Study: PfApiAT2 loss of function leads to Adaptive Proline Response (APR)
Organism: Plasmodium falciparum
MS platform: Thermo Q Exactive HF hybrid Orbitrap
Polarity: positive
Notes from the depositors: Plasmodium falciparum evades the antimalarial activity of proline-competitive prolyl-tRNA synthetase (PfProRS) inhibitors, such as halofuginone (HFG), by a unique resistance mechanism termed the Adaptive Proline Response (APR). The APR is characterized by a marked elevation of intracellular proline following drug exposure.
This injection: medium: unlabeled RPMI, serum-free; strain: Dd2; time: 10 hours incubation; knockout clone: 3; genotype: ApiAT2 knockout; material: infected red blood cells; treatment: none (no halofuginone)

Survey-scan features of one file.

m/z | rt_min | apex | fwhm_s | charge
214.089 | 0.38 | 8.8e7 | 1 | 1
158.026 | 0.38 | 1.4e7 | 1 | 1
141.000 | 0.38 | 4.1e6 | 1 | 1
102.128 | 0.38 | 1.0e7 | 2 | 1
186.221 | 0.38 | 6.3e6 | 1 | -
74.096 | 0.39 | 6.7e7 | 2 | 1
74.096 | 0.42 | 4.0e7 | 1 | -
74.096 | 0.43 | 3.6e7 | 1 | -
102.128 | 0.45 | 6.3e6 | 4 | 1
74.096 | 0.50 | 2.9e7 | 4 | -
102.128 | 0.50 | 5.4e6 | 2 | -
158.027 | 0.51 | 3.7e6 | 8 | -
74.096 | 0.57 | 2.1e7 | 5 | -
158.027 | 0.64 | 3.5e6 | 2 | -
74.096 | 0.66 | 1.7e7 | 4 | -
74.096 | 0.73 | 1.4e7 | 3 | -
74.096 | 0.79 | 1.2e7 | 2 | -
74.096 | 0.83 | 1.0e7 | 4 | -
74.096 | 0.86 | 1.1e7 | 6 | 1
74.096 | 0.96 | 6.9e6 | 2 | -
74.096 | 1.03 | 7.7e6 | 3 | -
74.096 | 1.08 | 5.1e6 | 1 | -
124.087 | 1.16 | 5.6e6 | 90 | -
74.096 | 1.17 | 3.8e6 | 2 | -
355.063 | 1.20 | 4.7e6 | 7 | 1
158.027 | 1.20 | 3.8e6 | 53 | -
74.096 | 1.32 | 3.4e6 | 2 | -
74.096 | 1.33 | 3.5e6 | 1 | -
74.096 | 1.34 | 3.4e6 | 2 | -
186.222 | 1.37 | 6.5e6 | 74 | -
688.585 | 1.63 | 4.7e6 | 4 | 1
643.527 | 1.63 | 3.7e6 | 5 | 1
684.554 | 1.63 | 3.5e6 | 4 | 1
638.571 | 1.64 | 2.6e7 | 4 | -
339.289 | 1.64 | 2.4e7 | 4 | 1
660.555 | 1.64 | 1.8e7 | 4 | 1
663.453 | 1.64 | 1.7e7 | 4 | 1
658.540 | 1.64 | 9.1e6 | 5 | 1
662.571 | 1.64 | 8.7e6 | 4 | 1
640.586 | 1.64 | 8.3e6 | 4 | 1
686.570 | 1.64 | 7.6e6 | 4 | 1
341.304 | 1.64 | 6.0e6 | 4 | 1
603.534 | 1.64 | 3.7e6 | 4 | 1
636.555 | 1.64 | 2.1e7 | 5 | 1
612.555 | 1.65 | 1.4e7 | 4 | 1
639.574 | 1.65 | 1.1e7 | 4 | -
313.273 | 1.65 | 1.1e7 | 5 | 1
337.273 | 1.65 | 4.9e6 | 4 | 1
577.518 | 1.65 | 3.5e6 | 5 | 1
617.512 | 1.65 | 3.2e6 | 5 | 1
634.540 | 1.66 | 1.5e7 | 5 | 1
610.540 | 1.66 | 8.6e6 | 4 | 1
632.524 | 1.66 | 5.7e6 | 4 | 1
637.304 | 1.67 | 1.8e7 | 5 | 1
654.331 | 1.68 | 1.3e7 | 6 | 1
463.331 | 1.69 | 1.5e7 | 5 | 1
391.284 | 1.70 | 1.2e7 | 5 | -
504.323 | 1.70 | 6.8e7 | 4 | 1
487.297 | 1.70 | 3.2e7 | 4 | 1
532.355 | 1.71 | 1.4e7 | 5 | 1
421.284 | 1.71 | 1.3e7 | 5 | 1
509.279 | 1.72 | 3.2e6 | 3 | 1
383.330 | 1.73 | 9.8e6 | 4 | 1
149.023 | 1.73 | 6.3e6 | 6 | 1
379.237 | 1.73 | 3.3e6 | 4 | 1
365.222 | 1.75 | 6.1e6 | 4 | 1
531.408 | 1.78 | 6.0e6 | 4 | 1
447.383 | 1.79 | 1.0e7 | 3 | 1
638.571 | 1.79 | 1.2e7 | 4 | 1
385.346 | 1.79 | 5.4e6 | 3 | 1
610.540 | 1.79 | 5.1e6 | 4 | 1
340.292 | 1.79 | 3.8e6 | 4 | 1
612.555 | 1.80 | 1.3e7 | 4 | 1
313.273 | 1.80 | 9.9e6 | 3 | 1
640.587 | 1.80 | 4.8e6 | 4 | 1
577.519 | 1.80 | 3.3e6 | 3 | 1
369.351 | 1.81 | 1.0e8 | 2 | 1
339.289 | 1.81 | 1.7e7 | 4 | -
341.304 | 1.81 | 3.7e6 | 4 | -
617.511 | 1.81 | 3.4e6 | 4 | -
630.617 | 1.86 | 6.0e6 | 3 | 1
648.628 | 1.87 | 8.2e6 | 3 | 1
646.613 | 1.87 | 8.0e6 | 3 | 1
628.602 | 1.87 | 5.9e6 | 3 | 1
267.172 | 1.87 | 5.0e6 | 3 | 1
401.341 | 1.89 | 1.2e7 | 3 | 1
641.260 | 1.90 | 4.6e6 | 4 | 1
269.128 | 1.91 | 3.5e6 | 4 | 1
520.509 | 1.93 | 3.2e6 | 3 | 1
538.519 | 1.93 | 3.2e6 | 3 | 1
366.372 | 1.93 | 8.1e6 | 3 | 1
675.674 | 1.95 | 5.2e7 | 3 | 1
360.323 | 1.95 | 1.8e7 | 3 | 1
321.315 | 1.95 | 5.5e6 | 3 | 1
338.341 | 1.95 | 5.7e8 | 3 | 1
226.180 | 1.96 | 3.8e6 | 3 | 1
310.310 | 1.99 | 2.5e7 | 3 | 1
336.326 | 1.99 | 1.2e7 | 7 | -
124.087 | 2.01 | 4.4e6 | 5 | -
352.320 | 2.02 | 1.7e7 | 3 | 1
354.336 | 2.02 | 1.5e7 | 3 | 1
124.087 | 2.02 | 4.7e6 | 2 | -
158.154 | 2.03 | 8.2e6 | 2 | 1
355.063 | 2.04 | 5.7e7 | 3 | 1
255.112 | 2.04 | 4.5e6 | 2 | 1
124.087 | 2.05 | 4.5e6 | 2 | -
315.133 | 2.06 | 4.9e6 | 3 | 1
211.169 | 2.06 | 1.2e7 | 2 | 1
193.159 | 2.06 | 1.1e7 | 2 | 1
256.227 | 2.06 | 7.1e6 | 2 | 1
326.305 | 2.06 | 3.4e6 | 3 | 1
228.196 | 2.07 | 1.3e8 | 2 | 1
214.180 | 2.07 | 2.4e7 | 2 | 1
301.118 | 2.07 | 5.9e6 | 2 | 1
175.148 | 2.07 | 5.7e6 | 2 | 1
226.180 | 2.07 | 1.8e7 | 2 | 1
244.190 | 2.07 | 8.9e6 | 2 | 1
216.196 | 2.07 | 5.0e6 | 2 | 1
328.321 | 2.07 | 4.9e6 | 2 | 1
198.185 | 2.07 | 3.4e6 | 58 | 1
242.211 | 2.07 | 6.0e6 | 2 | 1
158.027 | 2.08 | 6.9e6 | 11 | -
334.310 | 2.16 | 8.8e7 | 7 | 1
186.222 | 2.16 | 8.5e7 | 8 | 1
202.216 | 2.16 | 4.0e6 | 8 | 1
213.113 | 2.17 | 1.6e7 | 7 | -
158.027 | 2.25 | 4.1e6 | 5 | -
124.087 | 2.33 | 5.8e6 | 10 | -
74.096 | 2.33 | 4.2e6 | 10 | 1
158.027 | 2.38 | 3.9e6 | 8 | -
228.196 | 2.41 | 3.3e7 | 5 | 1
214.180 | 2.42 | 8.0e6 | 5 | 1
226.180 | 2.44 | 4.6e6 | 4 | 1
124.087 | 2.49 | 5.9e6 | 39 | -
158.027 | 2.55 | 4.6e6 | 20 | -
127.050 | 2.75 | 3.2e6 | 1 | 1
669.179 | 2.83 | 3.4e7 | 22 | 1
652.152 | 2.83 | 1.2e7 | 22 | -
616.175 | 2.88 | 9.4e7 | 19 | 1
653.157 | 2.88 | 4.0e6 | 21 | -
654.150 | 2.88 | 3.5e6 | 22 | -
614.180 | 2.89 | 5.7e6 | 19 | 1
672.179 | 2.89 | 4.4e6 | 22 | -
113.035 | 3.34 | 9.3e6 | 14 | 1
355.063 | 3.38 | 6.6e6 | 23 | -
124.087 | 3.38 | 5.1e6 | 4 | -
158.027 | 3.52 | 4.6e6 | 47 | -
80.049 | 3.58 | 3.6e6 | 2 | -
158.027 | 3.60 | 4.9e6 | 12 | -
80.049 | 3.61 | 9.5e6 | 2 | 1
80.049 | 3.65 | 1.1e7 | 2 | -
338.341 | 3.66 | 3.3e6 | 4 | -
80.049 | 3.74 | 1.3e7 | 8 | -
124.039 | 3.78 | 3.7e6 | 10 | -
124.087 | 3.81 | 4.5e6 | 12 | -
158.027 | 3.84 | 5.1e6 | 6 | -
664.197 | 3.88 | 4.3e6 | 10 | 1
130.159 | 3.88 | 3.2e6 | 5 | -
194.067 | 4.02 | 3.8e6 | 19 | -
158.027 | 4.08 | 5.3e6 | 19 | -
650.181 | 4.17 | 3.2e6 | 5 | 1
616.175 | 4.29 | 7.4e6 | 24 | 1
108.081 | 4.29 | 3.8e6 | 13 | -
124.087 | 4.31 | 3.8e6 | 9 | -
108.081 | 4.35 | 3.4e6 | 1 | -
108.081 | 4.38 | 4.0e6 | 3 | -
108.081 | 4.42 | 4.2e6 | 2 | -
108.081 | 4.51 | 4.3e6 | 2 | -
108.081 | 4.59 | 4.3e6 | 2 | -
108.081 | 4.61 | 4.4e6 | 2 | -
334.310 | 4.67 | 4.2e8 | 11 | 1
332.331 | 4.70 | 9.0e6 | 2 | 1
158.027 | 4.71 | 7.7e6 | 39 | -
186.222 | 4.74 | 7.2e8 | 6 | 1
202.216 | 4.74 | 2.0e7 | 10 | 1
134.045 | 4.75 | 4.0e6 | 1 | -
131.162 | 4.78 | 3.7e6 | 4 | -
316.320 | 4.79 | 3.9e6 | 5 | 1
108.081 | 4.79 | 6.2e6 | 7 | -
150.055 | 4.79 | 6.2e6 | 2 | -
164.056 | 4.79 | 4.8e6 | 2 | -
284.331 | 4.81 | 1.6e8 | 5 | 1
130.159 | 4.81 | 5.6e7 | 5 | 1
288.289 | 4.81 | 2.4e7 | 4 | 1
258.279 | 4.81 | 1.2e7 | 7 | 1
159.040 | 4.81 | 7.5e6 | 5 | 1
134.045 | 4.82 | 4.6e7 | 6 | 1
177.050 | 4.82 | 2.5e7 | 5 | 1
108.081 | 4.82 | 6.9e6 | 1 | -
164.056 | 4.82 | 6.5e6 | 3 | -
88.039 | 4.82 | 5.4e6 | 6 | 1
116.034 | 4.82 | 5.1e6 | 5 | 1
158.027 | 4.84 | 6.8e6 | 9 | -
108.081 | 4.84 | 6.6e6 | 2 | -
138.049 | 4.84 | 4.4e6 | 1 | -
150.055 | 4.85 | 1.0e7 | 3 | 1
168.065 | 4.85 | 9.3e6 | 7 | 1
108.081 | 4.86 | 7.2e6 | 3 | -
138.042 | 4.89 | 3.9e6 | 3 | -
74.096 | 4.91 | 9.8e6 | 4 | -
137.046 | 4.91 | 3.1e8 | 8 | 1
138.042 | 4.91 | 4.5e6 | 1 | 1
138.042 | 4.94 | 3.8e6 | 2 | -
102.128 | 4.95 | 3.5e6 | 4 | -
74.096 | 4.96 | 9.2e6 | 3 | -
108.081 | 4.96 | 7.2e6 | 6 | 1
74.096 | 4.98 | 1.2e7 | 1 | 1
158.027 | 5.00 | 5.2e6 | 2 | -
124.087 | 5.00 | 4.5e6 | 4 | 1
625.518 | 5.02 | 7.3e6 | 3 | 1
627.534 | 5.02 | 4.4e6 | 3 | 1
603.534 | 5.02 | 3.6e7 | 3 | 1
577.518 | 5.02 | 3.4e7 | 3 | 1
601.519 | 5.02 | 1.9e7 | 3 | 1
575.503 | 5.02 | 1.3e7 | 3 | 1
605.550 | 5.02 | 1.1e7 | 3 | 1
599.503 | 5.02 | 9.5e6 | 3 | 1
792.573 | 5.02 | 4.1e6 | 3 | 1
573.487 | 5.02 | 3.2e6 | 3 | 1
334.310 | 5.05 | 7.4e6 | 2 | 1
74.096 | 5.06 | 2.0e7 | 2 | -
697.210 | 5.07 | 6.7e6 | 5 | 1
158.027 | 5.09 | 6.3e6 | 5 | 1
74.096 | 5.09 | 2.3e7 | 2 | 1
186.222 | 5.09 | 8.6e6 | 6 | 1
102.128 | 5.09 | 3.9e6 | 3 | 1
74.096 | 5.13 | 1.9e7 | 5 | 1
74.096 | 5.19 | 1.4e7 | 3 | -
74.096 | 5.22 | 1.3e7 | 2 | -
137.046 | 5.23 | 3.8e6 | 2 | -
74.096 | 5.26 | 1.2e7 | 5 | -
74.096 | 5.32 | 9.7e6 | 2 | -
495.308 | 5.37 | 3.6e6 | 3 | 1
158.027 | 5.39 | 6.7e6 | 20 | -
158.027 | 5.43 | 5.8e6 | 1 | -
152.056 | 5.44 | 3.7e6 | 2 | -
776.557 | 5.44 | 3.4e6 | 3 | 1
750.541 | 5.46 | 5.9e6 | 4 | 1
778.572 | 5.46 | 3.2e6 | 3 | 1
752.557 | 5.46 | 1.0e7 | 3 | 1
152.056 | 5.49 | 1.9e7 | 2 | -
724.526 | 5.49 | 4.3e6 | 3 | 1
792.552 | 5.50 | 3.9e6 | 4 | 1
152.056 | 5.50 | 2.0e7 | 4 | 1
768.551 | 5.50 | 1.3e7 | 4 | 1
794.568 | 5.50 | 6.2e6 | 4 | 1
766.536 | 5.51 | 1.3e7 | 5 | 1
764.521 | 5.51 | 5.0e6 | 3 | 1
740.521 | 5.54 | 1.3e7 | 4 | 1
738.506 | 5.55 | 8.4e6 | 3 | 1
334.310 | 5.57 | 2.9e7 | 4 | 1
744.552 | 5.57 | 1.8e7 | 3 | 1
742.537 | 5.57 | 1.3e7 | 3 | 1
746.567 | 5.57 | 7.9e6 | 3 | 1
158.027 | 5.57 | 5.7e6 | 10 | -
718.536 | 5.60 | 2.7e7 | 3 | 1
716.521 | 5.61 | 1.7e7 | 3 | 1
714.506 | 5.62 | 8.2e6 | 3 | 1
332.330 | 5.64 | 1.4e7 | 4 | 1
690.505 | 5.64 | 4.8e6 | 3 | 1
339.289 | 5.65 | 3.3e6 | 3 | 1
616.175 | 5.68 | 2.6e7 | 11 | 1
304.299 | 5.68 | 1.3e7 | 4 | 1
470.258 | 5.68 | 3.6e6 | 5 | 1
186.222 | 5.70 | 1.3e8 | 4 | 1
158.027 | 5.73 | 7.3e6 | 7 | -
334.310 | 5.73 | 1.9e8 | 5 | 1
158.027 | 5.75 | 6.9e6 | 3 | -
300.289 | 5.76 | 8.1e6 | 7 | 1
74.096 | 5.77 | 6.9e6 | 14 | -
358.367 | 5.80 | 1.4e7 | 6 | 1
158.027 | 5.81 | 7.0e6 | 2 | -
284.331 | 5.83 | 5.5e7 | 9 | 1
372.243 | 5.83 | 2.1e7 | 5 | 1
358.227 | 5.83 | 1.9e7 | 5 | 1
344.211 | 5.83 | 5.8e6 | 5 | 1
242.284 | 5.84 | 6.4e6 | 5 | 1
158.027 | 5.86 | 6.6e6 | 5 | 1
202.216 | 5.87 | 7.1e6 | 9 | 1
288.289 | 5.88 | 9.4e6 | 8 | 1
407.412 | 5.91 | 7.3e6 | 3 | 1
186.222 | 5.92 | 2.9e8 | 8 | 1
214.253 | 5.92 | 2.2e7 | 5 | 1
158.027 | 5.95 | 7.4e6 | 9 | -
131.162 | 5.95 | 3.6e6 | 2 | -
284.331 | 5.98 | 4.8e7 | 4 | 1
112.051 | 5.99 | 7.9e6 | 4 | 1
244.092 | 5.99 | 3.9e6 | 6 | -
258.279 | 6.01 | 4.8e6 | 13 | -
288.289 | 6.01 | 7.3e6 | 5 | 1
130.159 | 6.03 | 1.1e8 | 9 | 1
74.096 | 6.07 | 7.2e6 | 2 | -
228.268 | 6.08 | 1.2e7 | 5 | -
158.027 | 6.09 | 6.2e6 | 3 | -
112.051 | 6.10 | 1.1e7 | 5 | 1
144.982 | 6.11 | 3.7e6 | 2 | -
74.096 | 6.12 | 7.9e6 | 3 | -
455.188 | 6.12 | 4.2e6 | 3 | 1
258.279 | 6.12 | 3.8e6 | 5 | -
74.096 | 6.16 | 1.0e7 | 4 | -
144.982 | 6.16 | 6.2e6 | 6 | 1
74.096 | 6.21 | 9.0e6 | 3 | -
74.096 | 6.21 | 8.7e6 | 2 | -
74.096 | 6.28 | 1.0e7 | 2 | -
74.096 | 6.30 | 1.4e7 | 3 | -
137.046 | 6.30 | 3.6e6 | 1 | -
158.027 | 6.33 | 6.4e6 | 1 | -
158.027 | 6.38 | 6.6e6 | 13 | -
74.096 | 6.39 | 1.1e7 | 3 | -
74.096 | 6.47 | 1.1e7 | 1 | -
124.087 | 6.47 | 5.7e6 | 10 | -
74.096 | 6.48 | 1.3e7 | 2 | 1
74.096 | 6.51 | 1.1e7 | 1 | -
74.096 | 6.54 | 7.7e6 | 2 | -
158.027 | 6.58 | 5.4e6 | 3 | -
766.573 | 6.58 | 3.7e6 | 3 | 1
782.568 | 6.63 | 4.7e7 | 3 | 1
158.027 | 6.63 | 5.1e6 | 3 | -
780.552 | 6.63 | 2.2e7 | 3 | 1
428.373 | 6.65 | 4.9e6 | 4 | 1
786.598 | 6.66 | 7.7e7 | 4 | 1
789.617 | 6.66 | 4.8e7 | 4 | -
788.614 | 6.68 | 1.0e8 | 4 | -
784.583 | 6.68 | 4.0e7 | 4 | 1
790.620 | 6.68 | 1.2e7 | 4 | 1
87.623 | 6.68 | 4.7e6 | 4 | -
87.399 | 6.68 | 3.7e6 | 4 | -
774.598 | 6.68 | 1.4e7 | 3 | 1
772.583 | 6.68 | 4.2e6 | 4 | 1
84.507 | 6.69 | 6.9e6 | 3 | -
84.619 | 6.70 | 4.8e6 | 2 | -
760.583 | 6.71 | 2.5e8 | 5 | 1
84.508 | 6.71 | 1.2e7 | 4 | -
84.620 | 6.71 | 5.6e6 | 3 | -
758.567 | 6.73 | 6.2e7 | 5 | 1
84.508 | 6.73 | 1.1e7 | 1 | -
756.552 | 6.75 | 1.3e7 | 4 | 1
746.569 | 6.75 | 1.6e7 | 3 | 1
81.617 | 6.76 | 3.3e6 | 2 | -
74.096 | 6.77 | 3.3e6 | 1 | -
734.568 | 6.77 | 1.1e8 | 3 | 1
732.553 | 6.77 | 4.9e7 | 3 | 1
730.537 | 6.77 | 9.9e6 | 3 | 1
81.617 | 6.77 | 5.1e6 | 2 | -
158.027 | 6.79 | 5.5e6 | 2 | -
720.553 | 6.79 | 1.5e7 | 3 | 1
706.537 | 6.80 | 3.2e7 | 2 | 1
74.096 | 6.80 | 8.2e6 | 2 | -
704.521 | 6.80 | 4.8e6 | 3 | 1
158.027 | 6.80 | 5.7e6 | 2 | -
74.096 | 6.82 | 1.2e7 | 2 | -
146.165 | 6.83 | 4.4e6 | 2 | -
74.096 | 6.83 | 1.2e7 | 1 | -
166.086 | 6.84 | 1.2e7 | 2 | 1
128.131 | 6.84 | 7.6e6 | 2 | -
74.096 | 6.84 | 1.4e7 | 2 | 1
120.081 | 6.84 | 6.1e6 | 4 | 1
158.027 | 6.84 | 5.9e6 | 2 | -
128.131 | 6.86 | 8.6e6 | 1 | 1
174.136 | 6.86 | 2.7e7 | 4 | 1
74.096 | 6.88 | 1.9e7 | 2 | -
158.027 | 6.90 | 6.0e6 | 10 | -
186.222 | 6.92 | 4.5e7 | 30 | 1
74.096 | 6.92 | 2.3e7 | 3 | 1
138.127 | 6.92 | 9.6e6 | 5 | 1
334.310 | 6.92 | 7.1e6 | 31 | 1
130.159 | 6.92 | 4.6e6 | 17 | -
74.096 | 6.95 | 2.2e7 | 2 | 1
146.165 | 6.95 | 1.2e7 | 6 | -
182.081 | 6.95 | 3.6e6 | 4 | 1
74.096 | 6.97 | 2.2e7 | 3 | -
146.165 | 6.97 | 1.1e7 | 4 | 1
124.087 | 6.98 | 3.6e6 | 6 | 1
74.096 | 7.01 | 2.1e7 | 1 | 1
74.096 | 7.02 | 2.0e7 | 1 | 1
74.096 | 7.09 | 1.7e7 | 3 | -
785.652 | 7.09 | 3.5e6 | 4 | 1
132.102 | 7.10 | 2.4e7 | 4 | 1
86.096 | 7.11 | 8.9e6 | 3 | 1
158.027 | 7.13 | 5.6e6 | 5 | -
74.096 | 7.14 | 3.0e7 | 2 | 1
74.096 | 7.15 | 3.4e7 | 2 | -
187.225 | 7.16 | 4.6e6 | 13 | -
74.096 | 7.17 | 4.4e7 | 2 | 1
146.165 | 7.17 | 7.5e6 | 10 | -
130.159 | 7.17 | 3.6e6 | 12 | -
74.096 | 7.17 | 4.1e7 | 2 | 1
650.438 | 7.18 | 3.6e6 | 5 | -
74.096 | 7.21 | 3.6e7 | 1 | -
165.113 | 7.21 | 4.0e6 | 6 | -
74.096 | 7.21 | 2.9e7 | 1 | 1
165.113 | 7.22 | 3.8e6 | 4 | -
74.096 | 7.24 | 2.1e7 | 3 | -
703.573 | 7.29 | 4.8e7 | 3 | 1
158.027 | 7.29 | 5.2e6 | 2 | -
90.977 | 7.30 | 3.1e7 | 2 | -
158.964 | 7.31 | 2.0e7 | 1 | -
701.558 | 7.31 | 3.5e6 | 4 | 1
725.555 | 7.32 | 1.9e7 | 4 | 1
793.542 | 7.32 | 5.6e6 | 4 | 1
